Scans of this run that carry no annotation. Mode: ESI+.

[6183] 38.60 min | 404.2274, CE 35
strong (>30%): 362.8794 386.9267
medium (5-30%): 369.2275 378.0505 189.2177 344.9993 323.2441 387.7950 182.0970 196.9990 225.1880
weak (<5%): 284.9587 368.2754

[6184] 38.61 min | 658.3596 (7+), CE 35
strong (>30%): 632.4998 737.7128
medium (5-30%): 1960.2120
weak (<5%): 1981.9418

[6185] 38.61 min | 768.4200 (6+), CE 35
strong (>30%): 737.7375 885.0486
medium (5-30%): 734.8568
weak (<5%): 863.7646

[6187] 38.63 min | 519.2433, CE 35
strong (>30%): 483.2697 510.0410 488.1052 501.1023 418.0432 417.1717 402.1899 470.2304
medium (5-30%): 464.9720 345.3362 387.0124 486.5381 431.2152 399.0868

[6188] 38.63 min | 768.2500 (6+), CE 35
strong (>30%): 737.7092
medium (5-30%): 884.9599 1952.5243
weak (<5%): 1992.2772 863.6083 1920.5819 1967.6350 840.0140

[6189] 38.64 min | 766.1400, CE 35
strong (>30%): 714.9055 743.5403 689.6024 739.0883
medium (5-30%): 710.4937 753.1382 665.0233 734.9097 666.5302 748.1459 690.3251
weak (<5%): 306.1905 609.0579

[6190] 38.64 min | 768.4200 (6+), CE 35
strong (>30%): 737.7243 885.0298
medium (5-30%): 1994.7682 734.7258 863.6785
weak (<5%): 839.7410 1996.7732

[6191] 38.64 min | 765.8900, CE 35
strong (>30%): 714.7399 743.5807 689.6296 739.1557 710.3130
medium (5-30%): 734.8645 666.5944 753.5163 715.4641 703.5755
weak (<5%): 732.3654 601.2812 306.2870 533.3768

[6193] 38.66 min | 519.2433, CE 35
strong (>30%): 483.2728 488.2802 501.2463
medium (5-30%): 470.3180 387.1328 402.4318 345.1188 271.2381 357.2576 315.8699 207.2355 509.8190 339.1155 418.0684

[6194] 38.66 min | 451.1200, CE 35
strong (>30%): 442.8547 432.4955 422.9554 333.3597
medium (5-30%): 427.9635 404.0592 366.4383 398.8095 404.7521
weak (<5%): 394.7534 412.4419

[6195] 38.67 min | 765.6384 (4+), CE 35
strong (>30%): 714.8575 919.0085 743.4663 689.5885 885.9817
medium (5-30%): 739.0948 843.2315 710.3813 952.4957 1982.4587 1927.5731 1998.5778 1980.9309 909.8264

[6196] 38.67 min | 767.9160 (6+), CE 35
strong (>30%): 737.7277 884.9634
weak (<5%): 734.7173 863.5663

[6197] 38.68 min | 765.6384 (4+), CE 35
strong (>30%): 919.1498 714.9794 743.6141 1995.1320 689.5657 739.3124 952.8386
medium (5-30%): 710.4446 843.6017 885.8632 886.4833 1967.4695 665.0768 909.7437

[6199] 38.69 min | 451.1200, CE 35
strong (>30%): 442.8452 432.4711 423.0367 333.3967
medium (5-30%): 428.0548 403.9799 398.7971
weak (<5%): 289.0312 341.2346 438.5125 404.9836 443.9008

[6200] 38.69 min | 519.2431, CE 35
strong (>30%): 483.2916 501.1850 500.4448
medium (5-30%): 509.6953 386.9798 488.2643 469.9384 476.2911 409.8616 443.2006 316.2520 417.1418 465.0880 369.3234

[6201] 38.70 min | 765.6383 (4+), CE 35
strong (>30%): 714.7413 919.0654 743.5002 689.5640 1999.3578 885.9482 1957.4860
medium (5-30%): 952.6495 843.1904 1972.5750 710.3077 738.9982 1952.0184 1970.8463

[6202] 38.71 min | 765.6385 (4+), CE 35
strong (>30%): 919.0941 714.8698 743.5931 1947.6866 689.4998 843.4048
medium (5-30%): 710.4976 739.2573 886.0564 952.8190 1933.6854 1892.9996 1990.3033 666.3578

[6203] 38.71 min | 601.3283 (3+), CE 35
strong (>30%): 723.1662 722.4351 499.5798 679.2579 548.8857 796.2263 563.7870 589.9046 531.4053
medium (5-30%): 549.4981 557.6068 680.1161 341.2236 558.2316

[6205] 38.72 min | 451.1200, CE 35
strong (>30%): 442.8292 432.5118 422.8975 333.3727
medium (5-30%): 428.0879 366.3956 288.9595 404.0163 443.4985 334.0952 433.9643 331.1237
weak (<5%): 438.4344 434.8289

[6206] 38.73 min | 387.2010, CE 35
strong (>30%): 369.1643 224.9679 351.2240
medium (5-30%): 207.0485 333.2235 165.0456 378.7654
weak (<5%): 122.9470 345.0050

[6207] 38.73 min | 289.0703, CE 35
strong (>30%): 271.0177

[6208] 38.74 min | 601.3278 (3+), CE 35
strong (>30%): 722.7403 499.5261 679.2842 548.8984 589.8558
medium (5-30%): 531.2951 563.5660 796.3147 549.5657 341.2025 557.4796 576.2548 359.1824 689.3226

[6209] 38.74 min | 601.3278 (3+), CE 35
strong (>30%): 722.7509 549.1442 499.5526 679.2179 589.9252 563.9147 796.3125
medium (5-30%): 531.1512 576.3221 723.5529 341.2188 575.4741 797.1942 550.0377

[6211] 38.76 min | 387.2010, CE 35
strong (>30%): 369.0703 207.0235 224.9945 351.2559
medium (5-30%): 345.9947 189.0794
weak (<5%): 326.3275 255.0963 341.0288 165.0623 309.1369 343.3037

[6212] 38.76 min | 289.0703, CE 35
strong (>30%): 271.0146

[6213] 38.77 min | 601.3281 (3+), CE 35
strong (>30%): 722.4756 679.2271 499.5121 723.1421 548.8436 563.5440 531.2287 796.2115 589.8670
medium (5-30%): 576.2068 341.2648 549.5609 680.0874 583.1172

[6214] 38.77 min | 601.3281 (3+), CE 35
strong (>30%): 722.7586 590.0022 549.0881 679.2247 563.6227 499.4201 796.3229 531.3002
medium (5-30%): 723.5870 500.0390 341.3476 576.2260 557.1916 679.9938

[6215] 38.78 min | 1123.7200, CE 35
strong (>30%): 1087.6274 1107.0911 1104.7251 1100.3208 1088.5302 1102.3408 1090.6771
medium (5-30%): 1085.8704 1092.8579 1071.6791 1097.8812 1108.2209 1085.2072

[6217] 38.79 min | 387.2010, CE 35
strong (>30%): 369.0810 207.0090 225.0023 351.1310
medium (5-30%): 164.9637 376.1493 189.1244 380.9358 161.1098 333.1378 283.2536
weak (<5%): 309.1998

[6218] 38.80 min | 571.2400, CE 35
strong (>30%): 553.1855 535.1523 307.0253
medium (5-30%): 265.1541 552.5254 288.8866 509.3730 373.2657 270.9646 547.2774 180.9458 426.6849 408.4805 378.7702

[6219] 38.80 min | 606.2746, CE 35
strong (>30%): 588.7498 571.0732 587.3491
medium (5-30%): 597.3976 485.3466 520.9044 581.1627 582.1386 578.6261 476.2731 550.2039 573.5283 536.1624 541.6162

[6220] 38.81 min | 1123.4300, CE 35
strong (>30%): 1087.8411 1107.0334 1100.1649 1104.5308 1102.1243 1071.6851 1079.3040 1083.9312 1109.3971 1094.4474 1103.2164 1097.0276 1097.9678
medium (5-30%): 1076.4879

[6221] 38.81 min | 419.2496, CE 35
strong (>30%): 219.0656 401.2323
medium (5-30%): 288.1753 201.0580 173.1500 383.1708

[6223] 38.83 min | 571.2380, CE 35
strong (>30%): 553.0544 535.0699
medium (5-30%): 307.0492 265.1356 552.3663 408.8335 289.0576 509.3788 247.0872 427.0785 252.9993
weak (<5%): 517.1956 494.3846 181.1555

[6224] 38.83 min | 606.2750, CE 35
strong (>30%): 589.0151 570.9557 593.9724
medium (5-30%): 322.3354 588.2393 530.0983 553.0039 496.0392 591.3854 553.8871 520.3614 524.9274 551.5219 574.5329

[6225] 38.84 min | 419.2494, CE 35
strong (>30%): 219.1166 401.2164
medium (5-30%): 288.2032 201.0338 383.1873 173.0175

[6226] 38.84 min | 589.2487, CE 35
strong (>30%): 578.5998 461.1378 476.8035 572.4869 544.2445 458.2957 571.7131 428.1761
medium (5-30%): 292.9503 508.8729 399.3344 554.0649 284.0535 522.3952

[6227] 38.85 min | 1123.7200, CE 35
strong (>30%): 1087.8350 1100.0756 1104.8694 1106.9800
medium (5-30%): 1071.7781 1092.6489 1101.0298 1083.9731 1076.2855 1108.1180 1109.8665 1085.4164 1098.3789 1090.8151

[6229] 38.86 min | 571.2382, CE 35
strong (>30%): 552.9826 535.0370
medium (5-30%): 265.1224 307.0443 288.9214 270.9257
weak (<5%): 408.7023 509.4855 561.2994 391.0962 494.3817 516.6768

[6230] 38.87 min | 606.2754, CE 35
strong (>30%): 588.4637 570.9890 589.1426
medium (5-30%): 539.3173 341.1718 485.3853 594.9594 584.1393 265.1920 590.1942

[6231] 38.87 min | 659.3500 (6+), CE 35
strong (>30%): 698.9468
medium (5-30%): 632.5638 742.4684 737.7578 728.3506
weak (<5%): 607.2397 619.0358

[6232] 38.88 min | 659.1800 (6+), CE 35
strong (>30%): 698.8687
medium (5-30%): 632.6563 737.7790 742.4398
weak (<5%): 1972.7335 728.2477 1900.7987

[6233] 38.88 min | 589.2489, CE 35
strong (>30%): 573.5787 461.0065 552.4922 571.3934 427.0878 493.2996 556.4639 553.7466 579.8571 572.2017 481.4752 543.7613 378.0975
medium (5-30%): 528.7994

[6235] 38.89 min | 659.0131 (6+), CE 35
strong (>30%): 698.9496
medium (5-30%): 742.5020 632.6061 737.6960
weak (<5%): 728.3573 1977.9862 1959.9613

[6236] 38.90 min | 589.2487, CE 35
strong (>30%): 427.3354 572.0648 460.8867 543.0743 428.1290 571.0016 567.9660
medium (5-30%): 578.2184 544.2376 554.1873 575.0073 283.0526 581.4161 558.6875

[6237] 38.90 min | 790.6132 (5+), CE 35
strong (>30%): 873.4210
medium (5-30%): 1994.7233 927.9957 698.8975 1961.5819 1976.1117 910.1183
weak (<5%): 1908.7639 1962.2136 869.2121 1989.4701 1982.5172 742.5890

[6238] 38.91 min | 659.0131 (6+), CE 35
strong (>30%): 698.8817
medium (5-30%): 1990.4335 632.4755 737.7051 742.4231
weak (<5%): 728.2732 582.6182 607.1310 443.1655 699.8315

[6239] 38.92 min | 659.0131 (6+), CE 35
strong (>30%): 698.9992
medium (5-30%): 742.5207 632.5657 737.7515 728.5139

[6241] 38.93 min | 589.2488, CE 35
strong (>30%): 427.2239 570.6133 571.2795 459.1845 553.2851
medium (5-30%): 580.4725 552.5801 458.2444 543.1213 282.9236 476.1907 460.4227 457.0167 264.9603

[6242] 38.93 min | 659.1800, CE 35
strong (>30%): 632.5495
medium (5-30%): 443.2150 607.2282 582.8273 618.7961
weak (<5%): 639.4407 415.0030 634.5690 444.1310 565.1060

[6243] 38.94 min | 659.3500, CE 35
strong (>30%): 632.4797
medium (5-30%): 633.0958 443.1023 607.2552 564.9804 414.9937 582.8695 636.5114 444.1328 619.2136
weak (<5%): 629.8635 628.8050

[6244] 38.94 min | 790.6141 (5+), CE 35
strong (>30%): 873.4381
medium (5-30%): 699.0916 927.9719 910.1645 869.1813

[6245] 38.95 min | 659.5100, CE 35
strong (>30%): 632.5544 582.6912
medium (5-30%): 443.1219 619.0159 607.1383 564.8786 415.1199 444.1153
weak (<5%): 633.6977 627.0093 638.0179 604.0862 650.3161 565.8592

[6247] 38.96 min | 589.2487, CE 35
strong (>30%): 427.2941 571.2406 459.2113
medium (5-30%): 283.1179 543.0211 458.1907 558.8752 553.2468 577.0966 570.1672 499.2952 552.4878 410.1952 252.9953

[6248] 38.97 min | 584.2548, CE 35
strong (>30%): 404.8940 387.1730
medium (5-30%): 242.7396 368.4203 404.2888 566.5507 206.8054 403.3994 548.8577 565.7271 555.5505 567.5331 562.4231
weak (<5%): 575.6039

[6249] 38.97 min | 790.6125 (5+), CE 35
strong (>30%): 873.4081
medium (5-30%): 1959.9865 927.9783 698.9821 910.2346 1962.8220 1996.1302 728.3521
weak (<5%): 868.9834 1986.1307

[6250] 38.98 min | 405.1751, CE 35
strong (>30%): 386.9145 318.7900 373.4485
medium (5-30%): 346.8965 274.2794 178.0699 155.9929 216.9218 225.0350 331.2363 309.0515 317.1611 377.2295 368.9115

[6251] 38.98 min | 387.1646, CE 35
strong (>30%): 206.9107 224.9701 164.9775
medium (5-30%): 369.1170 161.1110 188.9812
weak (<5%): 179.0476 351.3987 137.1021

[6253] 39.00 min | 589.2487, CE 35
strong (>30%): 427.2712
medium (5-30%): 459.3005 570.9808 544.7678 253.1597 460.1328 464.1133 576.8060 535.1484 458.1602
weak (<5%): 565.3808 512.1591 553.1624 547.7313

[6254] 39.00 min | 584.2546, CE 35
strong (>30%): 387.1027 404.8156 368.6595 242.7861
medium (5-30%): 404.1098 225.1252 566.1153 367.6823 386.2864 565.0065 566.8564 206.8722
weak (<5%): 351.2277 463.3824

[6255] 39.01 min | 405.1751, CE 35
strong (>30%): 386.9065
medium (5-30%): 224.8422 363.9851 243.0926 377.4120 264.1965 399.0841 176.8417 276.3349 387.9348 358.9677
weak (<5%): 302.9351

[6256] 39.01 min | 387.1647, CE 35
strong (>30%): 206.9396 224.9362 164.9415 369.1659
medium (5-30%): 161.1142 189.0247 137.0398 147.0810
weak (<5%): 368.1731 179.0581 163.1126 196.9935

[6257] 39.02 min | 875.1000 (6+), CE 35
strong (>30%): 1009.9744 1027.3472 1029.0575
medium (5-30%): 1023.7184 1006.1501 1020.3613 1016.7104 1025.3942 985.4495 1257.7290 1022.0803 988.8531 1235.7073 1980.8826

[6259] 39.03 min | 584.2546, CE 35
strong (>30%): 404.7995 386.9786 242.8618
medium (5-30%): 225.0755 368.8559 207.0788 404.0977 566.0758 566.7820 367.4354 548.6785 368.2514 552.1667 486.5429

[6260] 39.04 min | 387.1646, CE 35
strong (>30%): 206.9865 224.9856 164.9440 369.1989
medium (5-30%): 161.0337 189.0641 137.0919
weak (<5%): 351.1024 146.9773

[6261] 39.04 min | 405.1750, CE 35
strong (>30%): 387.0177
medium (5-30%): 364.0488 357.2152 283.2468 373.1553 377.1664 351.3668 303.1825 359.0987 356.0732 306.1210
weak (<5%): 350.1752 318.9682 388.8076

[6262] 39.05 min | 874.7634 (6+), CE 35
strong (>30%): 1010.0224 1027.4160 1029.1433
medium (5-30%): 1006.4339 1023.9001 1020.0809 1235.9834 1016.9891 1022.0590 1997.7792 838.3923 985.2538 1028.5175 1025.3474

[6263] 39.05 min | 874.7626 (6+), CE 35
strong (>30%): 1010.0371 1027.3573 1006.3891
medium (5-30%): 1028.7971 1999.5880 1029.4171 1020.0728 1951.5245 1016.7111 985.4445 1023.3864 1952.5206 839.1000 1966.5238

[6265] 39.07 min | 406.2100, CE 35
strong (>30%): 209.1373
medium (5-30%): 388.2112 396.9155 333.8829 360.3823
weak (<5%): 357.3130 389.1289 293.3312 389.8503 131.1318

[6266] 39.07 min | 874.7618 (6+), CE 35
strong (>30%): 1010.0936 1027.4126 1991.7063 1029.2484
medium (5-30%): 1928.1210 1993.2922 1991.0085 1898.4022 1937.1498 1987.0696 1904.1066 1961.6394 1009.3559 1023.6572

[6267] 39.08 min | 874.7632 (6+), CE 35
strong (>30%): 1010.1099 1027.4365 1029.3177
medium (5-30%): 1009.4087 1006.6670 1020.1702 1016.9247 1023.5950 1966.1589 780.2596 1025.5342 1235.9948 1028.7058 1021.8227

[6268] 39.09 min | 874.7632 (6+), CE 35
strong (>30%): 1010.1241 1027.5527 1029.2866
medium (5-30%): 1991.8361 1016.7311 1006.5187 1008.9399 1021.9473 1958.5914 982.0430 1024.0470 780.7028 1235.5985 1020.5782

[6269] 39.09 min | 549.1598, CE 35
strong (>30%): 417.0350 255.1389

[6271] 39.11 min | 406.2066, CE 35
strong (>30%): 209.0638
medium (5-30%): 388.2382 130.9406
weak (<5%): 284.9698 375.0503 362.8454

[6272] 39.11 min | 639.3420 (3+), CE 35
strong (>30%): 844.8157 563.6766
medium (5-30%): 845.6554 499.5620 605.3855 679.0982 796.3007 549.0549 722.4911 628.0212 723.1609 628.6368
weak (<5%): 601.1953 602.1219

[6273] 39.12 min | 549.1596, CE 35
strong (>30%): 417.0353 255.1214

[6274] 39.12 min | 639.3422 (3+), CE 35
strong (>30%): 844.8524 563.6365
medium (5-30%): 499.5399 722.6442 679.3242 628.2231 549.1342 796.2504 605.3670 601.4448 907.1616 845.7105
weak (<5%): 606.0782 613.8266

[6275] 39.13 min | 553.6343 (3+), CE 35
strong (>30%): 407.4323 846.4241
medium (5-30%): 813.4678 847.5021 409.9022 814.5170 423.8398 408.3936 516.1113
weak (<5%): 716.4576 472.4200 724.8037 848.4241 717.5153

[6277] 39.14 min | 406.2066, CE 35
strong (>30%): 209.1344
medium (5-30%): 388.4642
weak (<5%): 387.7966 371.1627

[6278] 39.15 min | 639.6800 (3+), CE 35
strong (>30%): 844.8083 563.7515
medium (5-30%): 845.6465 499.6097 722.7744 549.1822 796.3473 605.7115 679.1628 604.9700 628.5961 627.9615
weak (<5%): 907.2856

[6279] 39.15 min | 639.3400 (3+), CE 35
strong (>30%): 844.8005 563.5767
medium (5-30%): 722.7669 499.6101 628.0846 679.2114 549.0958 605.4409 795.9999
weak (<5%): 845.7551 796.7255 557.5491 907.0411

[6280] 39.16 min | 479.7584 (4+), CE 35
strong (>30%): 563.6871
medium (5-30%): 467.3004 471.5179 422.9679 333.4861
weak (<5%): 564.6154 499.4431 500.1690 442.8949 229.1324 557.6645 1913.0256 605.6152

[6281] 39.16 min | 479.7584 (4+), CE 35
strong (>30%): 563.6189
medium (5-30%): 467.3187 471.5429 499.4587 423.0282 333.3996
weak (<5%): 605.1972 722.6478 460.8493 531.1510 557.7126 229.0244 211.9216 443.0869

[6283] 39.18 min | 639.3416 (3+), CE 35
strong (>30%): 845.2994 844.5410 563.7187
medium (5-30%): 722.7795 679.2075 796.2585 605.8143 628.5523 499.5325 627.8683 548.8422 601.5092 613.2776 549.4994

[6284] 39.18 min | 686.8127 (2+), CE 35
strong (>30%): 1170.5193 974.3747 728.3367 1105.4739 827.3939 645.3535 1171.5372
medium (5-30%): 634.3134 546.3381 678.0484 975.3819 613.4366 875.1951 760.3148

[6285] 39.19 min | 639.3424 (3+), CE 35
strong (>30%): 844.7889 563.6985
medium (5-30%): 499.5295 628.2595 796.1721 722.5206 679.1344 723.2691 548.8255 845.6896 605.2417
weak (<5%): 605.9506 601.5135 613.6177

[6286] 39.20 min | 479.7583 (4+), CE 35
strong (>30%): 563.6836
medium (5-30%): 499.5636 471.4552 467.3157 531.3337 422.9714
weak (<5%): 333.4189 228.9696 465.2398

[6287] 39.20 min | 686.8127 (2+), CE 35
strong (>30%): 1170.5527 974.4255 827.2946 1171.5507 728.2810 1105.4683 645.2771
medium (5-30%): 1106.4353 975.5073 646.3501 546.2474 1099.4603 1172.4670 677.7838

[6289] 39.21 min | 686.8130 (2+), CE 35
strong (>30%): 1170.5558 974.5821 827.4534 728.3293 1105.5905 1171.4934
medium (5-30%): 645.4039 975.5950 634.3189 546.2712 1099.6626 678.0704 875.3918 1106.6108

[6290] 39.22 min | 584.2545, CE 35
strong (>30%): 561.4297 387.1035 388.0665 406.0209 562.5083 404.9106
medium (5-30%): 567.5331 566.6561 242.7815 224.9186 553.1509 542.1263 404.2252 243.8692

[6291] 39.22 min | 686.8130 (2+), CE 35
strong (>30%): 1170.5391 974.4391 827.3687 728.3533 1171.5851 1105.4700 645.3580 546.2900 975.4514
medium (5-30%): 677.8862 634.5173 1106.4896 828.4858 760.3817

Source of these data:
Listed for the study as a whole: food metagenome, blank sample
Mass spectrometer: LTQ-FT (Thermo Fisher Scientific)
Sample: organism: food metagenome; food: Tofu
Study: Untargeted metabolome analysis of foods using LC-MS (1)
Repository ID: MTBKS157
